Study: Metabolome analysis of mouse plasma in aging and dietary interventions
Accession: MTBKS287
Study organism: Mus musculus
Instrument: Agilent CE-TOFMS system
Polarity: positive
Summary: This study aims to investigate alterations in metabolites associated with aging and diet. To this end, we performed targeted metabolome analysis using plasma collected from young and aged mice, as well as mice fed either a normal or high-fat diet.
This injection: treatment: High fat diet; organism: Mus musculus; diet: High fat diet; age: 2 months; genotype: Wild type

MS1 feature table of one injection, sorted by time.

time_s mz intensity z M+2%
718 93.054 4.5e3 - -
718 68.021 4.1e3 - -
718 385.298 2.5e3 - -
719 116.986 4.2e3 - -
719 117.010 2.6e3 - -
720 66.860 3.7e3 - -
720 297.245 2.6e3 - -
721 66.375 6.3e3 - -
722 55.037 9.9e3 - -
722 413.323 3.4e3 - -
724 66.879 3.3e3 - -
724 182.032 3.0e3 - -
724 66.024 8.7e3 - -
724 101.009 2.4e3 - -
724 67.531 2.4e3 - -
725 66.352 6.2e3 - -
725 83.149 2.4e3 - -
726 107.072 3.4e3 - -
726 413.331 3.1e3 - -
726 51.106 2.4e3 - -
726 93.050 4.4e3 - -
726 64.905 2.4e3 - -
726 64.932 2.3e3 - -
727 129.029 1.1e4 - -
729 201.112 2.5e3 - -
730 67.455 2.3e3 - -
730 65.949 9.3e3 - -
732 65.883 1.0e4 - -
732 107.069 3.7e3 - -
733 93.053 4.3e3 - -
733 385.290 2.5e3 - -
734 165.015 2.5e3 - -
734 55.037 9.8e3 - -
734 66.832 3.7e3 - -
734 66.945 3.1e3 - -
735 116.108 5.4e3 - -
735 66.563 4.9e3 - -
736 66.997 3.1e3 - -
736 137.032 3.0e3 - -
736 118.120 2.5e3 - -
736 116.986 4.3e3 - -
736 487.366 2.8e3 - -
737 66.181 1.2e4 - -
738 162.990 3.6e3 - -
738 203.084 2.3e3 - -
738 116.996 5.8e3 - -
739 101.012 3.0e3 - -
739 67.314 2.6e3 - -
740 67.380 2.4e3 - -
741 129.032 1.1e4 - -
742 97.172 5.0e3 - -
742 68.020 4.0e3 - -
742 64.975 2.7e3 - -
742 67.332 2.5e3 - -
742 66.737 4.0e3 - -
744 311.254 4.6e3 - -
744 66.643 4.4e3 - -
744 203.078 2.8e3 - -
745 311.260 4.5e3 - -
746 162.995 3.4e3 - -
746 64.019 2.7e3 - -
748 55.037 1.1e4 - -
748 87.081 2.5e3 - -
748 165.014 2.5e3 - -
750 487.365 3.2e3 - -
750 251.073 2.4e3 - -
750 67.021 3.3e3 - -
752 93.050 4.3e3 - -
754 66.230 8.1e3 - -
754 118.061 2.8e3 - -
755 97.170 3.8e3 - -
755 164.984 2.4e3 - -
756 487.357 2.8e3 - -
756 125.039 3.0e3 - -
757 182.038 2.6e3 - -
758 162.990 3.6e3 - -
758 182.032 2.7e3 - -
758 165.007 2.5e3 - -
758 116.996 4.7e3 - -
759 129.029 1.1e4 - -
759 147.106 2.4e3 - -
760 139.051 4.4e3 - -
760 67.021 3.2e3 - -
760 67.200 3.0e3 - -
761 210.136 7.9e3 - -
761 77.046 5.0e3 - -
761 51.106 2.3e3 - -
763 66.973 3.2e3 - -
763 64.980 2.7e3 - -
764 68.023 3.6e3 - -
764 87.080 2.7e3 - -
764 311.260 4.1e3 - -
765 68.017 4.1e3 - -
765 67.242 2.7e3 - -
766 413.323 3.7e3 - -
766 182.033 2.6e3 - -
766 165.014 2.4e3 - -
766 67.413 2.3e3 - -
766 83.149 2.5e3 - -
767 64.886 2.4e3 - -
